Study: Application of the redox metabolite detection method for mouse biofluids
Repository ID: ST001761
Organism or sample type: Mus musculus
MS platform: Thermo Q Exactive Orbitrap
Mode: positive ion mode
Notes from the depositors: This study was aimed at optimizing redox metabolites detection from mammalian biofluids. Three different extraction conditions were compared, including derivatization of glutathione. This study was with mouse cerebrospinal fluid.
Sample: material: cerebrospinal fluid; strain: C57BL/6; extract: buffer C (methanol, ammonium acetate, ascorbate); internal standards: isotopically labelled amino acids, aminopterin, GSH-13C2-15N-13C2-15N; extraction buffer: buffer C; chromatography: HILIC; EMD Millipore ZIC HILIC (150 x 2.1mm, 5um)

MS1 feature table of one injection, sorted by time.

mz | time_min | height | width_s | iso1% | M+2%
363.114 | 7.73 | 2.9e4 | 24 | - | -
308.279 | 7.73 | 2.4e4 | 21 | - | -
229.043 | 7.75 | 4.0e4 | 32 | - | -
427.044 | 7.75 | 3.2e4 | 14 | - | -
902.814 | 7.78 | 2.6e4 | 9 | - | -
179.064 | 7.78 | 2.0e4 | 8 | - | -
229.154 | 7.80 | 5.7e4 | 21 | - | -
251.070 | 7.80 | 2.3e4 | 15 | - | -
161.092 | 7.83 | 9.9e4 | 18 | - | -
312.976 | 7.83 | 5.6e4 | 17 | - | -
343.074 | 7.83 | 5.4e4 | 32 | - | -
254.024 | 7.83 | 4.4e4 | 30 | - | -
242.066 | 7.83 | 3.1e4 | 17 | - | -
211.169 | 7.83 | 3.0e4 | 32 | - | -
545.125 | 7.83 | 2.9e4 | 15 | - | -
226.159 | 7.83 | 2.9e4 | 15 | - | -
416.010 | 7.83 | 2.8e4 | 11 | - | -
341.155 | 7.85 | 1.4e5 | 21 | - | -
422.028 | 7.85 | 1.3e5 | 21 | - | -
207.061 | 7.85 | 5.9e4 | 24 | - | -
263.123 | 7.85 | 4.1e4 | 17 | - | -
245.076 | 7.85 | 3.7e4 | 27 | - | -
359.039 | 7.85 | 3.6e4 | 15 | - | -
394.029 | 7.85 | 3.0e4 | 14 | - | -
331.113 | 7.85 | 2.6e4 | 15 | - | -
354.284 | 7.85 | 2.6e4 | 15 | - | -
334.053 | 7.88 | 7.9e4 | 24 | - | -
260.076 | 7.88 | 7.7e4 | 32 | - | -
148.982 | 7.88 | 7.0e4 | 18 | - | -
286.055 | 7.88 | 4.7e4 | 15 | - | -
349.087 | 7.88 | 4.6e4 | 54 | - | -
357.282 | 7.88 | 3.9e4 | 77 | - | -
175.043 | 7.88 | 3.5e4 | 26 | - | -
177.055 | 7.88 | 2.9e4 | 47 | - | -
291.252 | 7.88 | 2.5e4 | 15 | - | -
434.080 | 7.90 | 5.1e4 | 15 | - | -
182.033 | 7.93 | 4.1e4 | 30 | - | -
332.005 | 7.93 | 3.8e4 | 142 | - | -
448.349 | 7.93 | 2.9e4 | 26 | - | -
247.226 | 7.93 | 2.7e4 | 23 | - | -
395.017 | 7.95 | 1.3e5 | 16 | - | -
146.118 | 7.95 | 7.8e4 | 15 | - | -
258.060 | 7.95 | 6.6e4 | 66 | - | -
89.035 | 7.95 | 4.1e4 | 16 | - | -
181.058 | 7.95 | 3.4e4 | 7 | - | -
368.069 | 7.95 | 3.3e4 | 7 | - | -
196.060 | 7.95 | 3.1e4 | 25 | - | -
171.040 | 7.95 | 3.0e4 | 27 | - | -
317.149 | 7.95 | 2.7e4 | 12 | - | -
99.055 | 7.95 | 2.6e4 | 21 | - | -
423.012 | 7.98 | 6.1e4 | 23 | - | -
244.190 | 7.98 | 4.2e4 | 53 | - | -
222.112 | 7.98 | 4.1e4 | 63 | - | -
285.200 | 7.98 | 3.9e4 | 42 | - | -
112.039 | 7.98 | 3.2e4 | 25 | - | -
241.022 | 7.98 | 3.2e4 | 10 | - | -
306.014 | 7.98 | 3.1e4 | 13 | - | -
246.145 | 7.98 | 3.0e4 | 9 | - | -
183.101 | 7.98 | 2.5e4 | 18 | - | -
354.120 | 8.00 | 3.1e4 | 6 | - | -
408.179 | 8.00 | 2.8e4 | 6 | - | -
226.051 | 8.03 | 4.3e4 | 15 | - | -
162.998 | 8.03 | 3.7e4 | 30 | - | -
367.022 | 8.03 | 3.6e4 | 6 | - | -
217.154 | 8.03 | 2.7e4 | 16 | - | -
168.138 | 8.03 | 2.5e4 | 38 | - | -
248.076 | 8.05 | 1.1e5 | 27 | - | -
195.038 | 8.05 | 8.7e4 | 21 | - | -
338.050 | 8.05 | 6.7e4 | 13 | - | -
377.118 | 8.05 | 6.6e4 | 21 | - | -
709.072 | 8.05 | 5.4e4 | 15 | - | -
326.088 | 8.05 | 4.9e4 | 12 | - | -
188.129 | 8.05 | 3.9e4 | 10 | - | -
143.107 | 8.05 | 3.3e4 | 32 | - | -
253.179 | 8.05 | 3.1e4 | 33 | - | -
198.010 | 8.05 | 3.0e4 | 19 | - | -
405.299 | 8.05 | 2.9e4 | 60 | - | -
161.136 | 8.05 | 2.9e4 | 12 | - | -
179.041 | 8.05 | 2.8e4 | 9 | - | -
339.264 | 8.08 | 1.4e5 | 66 | 25 | -
268.103 | 8.08 | 1.3e5 | 13 | - | -
354.083 | 8.08 | 1.2e5 | 6 | - | -
181.008 | 8.08 | 1.2e5 | 18 | - | -
137.046 | 8.08 | 9.8e4 | 16 | - | -
279.118 | 8.08 | 8.9e4 | 16 | - | -
715.063 | 8.08 | 8.0e4 | 13 | - | -
187.071 | 8.08 | 6.6e4 | 18 | - | -
148.097 | 8.08 | 5.6e4 | 27 | - | -
340.047 | 8.08 | 5.5e4 | 13 | - | -
343.113 | 8.08 | 5.4e4 | 38 | - | -
336.103 | 8.08 | 4.9e4 | 21 | - | -
201.087 | 8.08 | 4.6e4 | 15 | - | -
298.093 | 8.08 | 4.0e4 | 9 | - | -
75.093 | 8.08 | 4.0e4 | 68 | - | -
415.098 | 8.08 | 3.7e4 | 21 | - | -
129.066 | 8.08 | 3.7e4 | 26 | - | -
230.066 | 8.08 | 3.7e4 | 19 | - | -
111.055 | 8.08 | 3.1e4 | 35 | - | -
142.134 | 8.08 | 3.0e4 | 18 | - | -
326.378 | 8.08 | 2.5e4 | 27 | - | -
